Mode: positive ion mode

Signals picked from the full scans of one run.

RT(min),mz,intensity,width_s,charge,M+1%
18.27,186.954,1.7e2,7,-,-
18.28,259.853,1.3e2,11,-,-
18.28,384.835,1.1e2,28,-,-
18.29,182.979,2.3e2,5,-,-
18.29,383.837,1.2e2,46,-,-
18.30,258.873,1.3e2,3,-,-
18.32,382.837,1.3e2,49,-,-
18.33,182.975,2.0e2,10,-,-
18.41,186.959,2.2e2,6,-,-
18.43,384.838,1.1e2,7,-,-
18.47,380.836,1.3e2,38,-,-
18.54,384.836,1.1e2,23,-,-
18.66,186.965,2.4e2,10,-,-
18.93,182.966,1.7e2,13,-,-
19.16,182.965,1.3e2,4,-,-
19.20,186.967,2.3e2,23,-,-
19.29,145.953,2.5e2,59,-,-
19.38,139.986,1.1e2,22,-,-
